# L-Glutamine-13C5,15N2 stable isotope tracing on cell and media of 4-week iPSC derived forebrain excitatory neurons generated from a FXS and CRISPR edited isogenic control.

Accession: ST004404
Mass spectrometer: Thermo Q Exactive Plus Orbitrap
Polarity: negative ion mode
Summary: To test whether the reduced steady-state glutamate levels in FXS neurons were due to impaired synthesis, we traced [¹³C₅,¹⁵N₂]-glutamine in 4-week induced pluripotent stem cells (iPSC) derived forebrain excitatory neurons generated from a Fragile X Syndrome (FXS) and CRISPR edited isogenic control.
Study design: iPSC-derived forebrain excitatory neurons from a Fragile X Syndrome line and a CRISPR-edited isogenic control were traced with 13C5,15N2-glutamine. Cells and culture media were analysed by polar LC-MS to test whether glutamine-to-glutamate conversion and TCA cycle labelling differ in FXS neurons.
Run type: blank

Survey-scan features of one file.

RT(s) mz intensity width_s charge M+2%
506 136.050 3.0e5 6 - -
506 286.061 1.1e5 12 1 -
506 74.992 1.0e5 10 - -
509 152.001 5.3e5 12 - -
509 164.115 8.2e4 124 - -
510 331.114 6.1e4 33 - -
511 279.097 2.8e5 16 - -
511 108.041 1.6e5 6 - -
512 363.103 7.8e4 13 - -
514 278.001 5.6e5 13 - -
514 151.055 1.8e5 10 - -
514 285.103 1.3e5 13 - -
514 187.108 8.6e4 23 - -
514 301.067 7.7e4 8 - -
514 285.987 7.5e4 10 - -
514 150.058 6.6e4 7 - -
514 155.058 6.5e4 25 - -
514 494.176 6.3e4 7 1 -
514 123.901 6.2e4 48 - -
514 267.012 1.1e5 10 - -
515 446.152 4.0e5 13 1 -
515 174.041 2.6e5 12 - -
515 281.087 2.6e5 17 1 -
515 72.008 2.2e5 13 - -
515 108.041 1.9e5 9 - -
515 247.130 1.7e5 13 - -
515 106.068 1.4e5 10 - -
515 292.085 1.3e5 10 1 -
515 279.085 1.1e5 8 - -
515 253.042 7.5e4 9 - -
515 136.990 7.1e4 95 - -
515 166.009 6.1e4 12 - -
515 105.031 5.8e4 10 - -
517 131.035 3.8e5 6 - -
517 170.996 2.6e5 141 - -
517 144.027 1.3e5 14 - -
517 144.014 9.2e4 17 - -
517 139.006 6.6e4 40 - -
517 142.040 5.9e4 7 - -
518 184.007 6.0e4 9 - -
519 136.050 4.0e5 13 - -
519 398.131 7.1e4 12 - -
521 74.992 1.1e5 16 - -
522 91.049 9.4e4 12 - -
522 131.081 9.0e4 13 - -
524 132.029 2.6e5 12 - -
524 477.191 6.2e4 10 1 -
524 349.162 1.4e5 10 1 -
525 491.187 1.8e5 10 1 -
527 257.126 6.3e4 12 - -
528 476.179 1.0e5 14 - -
528 373.129 1.0e5 9 1 -
528 194.012 9.9e4 9 - -
531 496.179 2.3e5 40 - -
531 176.043 1.4e5 46 - -
531 314.113 1.4e5 10 - -
531 562.218 6.7e4 23 1 -
533 136.050 5.1e5 13 - -
533 404.105 3.0e5 32 - -
533 173.957 2.1e5 72 - -
533 174.954 1.4e5 72 - -
533 94.003 1.3e5 9 - -
533 243.049 6.9e4 24 - -
533 132.019 6.9e4 56 - -
533 443.080 7.9e4 11 1 -
534 131.035 5.6e5 10 - -
534 130.040 4.6e5 29 - -
534 341.109 3.3e5 13 1 2
534 377.086 2.1e5 42 1 36
534 74.992 1.6e5 13 - -
534 221.067 8.2e4 33 - -
534 77.968 7.6e4 64 - -
535 126.904 7.0e4 85 - -
537 232.925 2.6e5 78 - -
538 140.965 7.1e4 65 - -
538 141.066 6.3e4 77 - -
538 194.905 6.3e4 55 - -
538 122.071 5.8e4 48 - -
540 228.932 8.0e4 35 - -
541 278.034 1.3e5 12 1 -
541 194.939 5.8e4 38 - -
543 122.975 1.7e5 69 - -
543 579.208 9.4e4 4 - -
543 132.867 9.3e4 12 - -
543 208.028 8.9e4 17 - -
543 367.105 8.6e4 4 - -
543 135.970 8.2e4 123 - -
543 328.045 7.7e4 4 - -
543 411.057 6.2e4 4 - -
543 259.073 5.8e4 4 - -
544 99.007 1.9e5 33 - -
546 209.030 1.7e5 19 - -
546 208.934 1.1e5 43 - -
546 135.067 9.7e4 56 - -
546 146.054 9.0e4 48 - -
546 230.105 9.0e4 25 - -
546 122.966 8.2e4 36 - -
546 135.019 8.1e4 35 - -
546 104.024 7.7e4 30 - -
546 79.029 6.8e4 20 - -
546 180.077 6.4e4 38 - -
547 174.066 1.5e5 29 - -
547 212.094 1.4e5 23 - -
547 150.030 1.3e5 56 - -
547 211.073 1.0e5 32 - -
547 172.051 9.3e4 10 - -
547 255.100 9.2e4 9 - -
547 158.035 9.2e4 32 - -
547 205.073 8.9e4 32 - -
547 115.029 8.7e4 12 - -
547 226.073 8.5e4 16 - -
547 182.046 8.3e4 29 - -
547 117.020 8.2e4 15 - -
547 213.078 7.4e4 56 - -
547 148.062 7.0e4 23 - -
547 215.093 6.7e4 43 - -
547 185.046 6.3e4 56 - -
547 217.073 6.2e4 17 - -
547 223.074 6.0e4 9 - -
548 111.008 2.8e5 25 - -
548 116.927 8.1e4 90 - -
548 145.013 7.1e4 38 - -
548 146.027 6.5e4 32 - -
550 211.999 1.4e5 19 - -
550 225.089 1.3e5 16 - -
550 113.043 1.2e5 28 - -
550 169.051 1.2e5 29 - -
550 241.084 8.9e4 15 - -
550 229.084 7.8e4 26 - -
550 533.137 6.8e4 26 - -
550 170.046 6.5e4 38 - -
550 240.089 6.2e4 14 - -
550 137.071 5.9e4 13 - -
550 264.946 6.0e4 16 - -
553 198.954 7.4e4 61 - -
553 202.945 6.8e4 20 - -
553 233.982 6.2e4 17 - -
554 167.996 1.4e5 10 - -
554 80.010 8.8e4 55 - -
554 194.996 6.0e4 17 - -
556 260.999 3.3e5 10 1 8
556 120.011 2.0e5 13 - -
556 74.992 1.6e5 28 - -
556 160.024 8.0e4 13 - -
556 151.984 6.4e4 12 - -
556 300.991 6.4e4 9 - -
559 247.031 1.4e5 10 - -
559 96.984 7.1e4 82 - -
562 77.968 6.0e4 39 - -
562 351.115 5.9e4 14 - -
562 649.268 8.8e4 10 1 -
563 103.002 1.5e5 16 - -
563 370.147 8.7e4 12 1 -
564 329.133 5.7e5 14 1 1
564 637.293 4.2e5 9 1 7
564 239.101 6.9e4 13 - -
564 528.260 6.1e4 12 - -
565 291.094 1.3e5 16 1 -
566 209.090 1.6e5 14 - -
566 228.089 1.3e5 32 - -
566 169.051 1.1e5 10 - -
566 260.035 9.9e4 8 - -
566 117.045 6.7e4 10 - -
566 182.046 6.7e4 7 - -
566 269.099 6.1e4 13 - -
567 170.081 6.1e4 93 - -
569 136.050 4.0e5 6 - -
569 137.046 6.9e4 49 - -
569 135.019 5.8e4 7 - -
570 131.035 5.4e5 10 - -
570 105.018 3.4e5 17 - -
570 193.035 1.1e5 36 - -
570 155.946 7.0e4 67 - -
572 241.031 6.6e4 10 - -
572 217.030 6.2e4 13 - -
573 163.024 3.3e5 12 - -
573 359.120 9.7e4 7 - -
573 283.030 9.2e4 10 - -
573 236.105 9.1e4 107 - -
573 221.012 8.4e4 10 - -
573 406.903 6.3e4 52 - -
575 200.986 2.3e5 12 - -
575 201.037 1.1e5 12 - -
575 115.002 1.1e5 48 - -
575 238.128 6.7e4 46 - -
576 131.035 3.0e5 6 - -
576 165.018 1.4e5 55 - -
576 367.106 7.1e4 12 1 -
576 151.039 6.3e4 100 - -
576 361.007 5.9e4 25 - -
576 357.080 7.0e4 10 - -
577 423.052 3.2e5 10 1 9
577 151.984 2.6e5 12 - -
577 198.004 1.5e5 12 - -
577 265.050 1.1e5 19 - -
577 445.034 8.0e4 12 1 -
579 173.007 2.6e5 16 - -
580 169.097 2.0e5 78 - -
581 347.023 2.6e5 16 1 8
581 369.005 8.1e4 19 - -
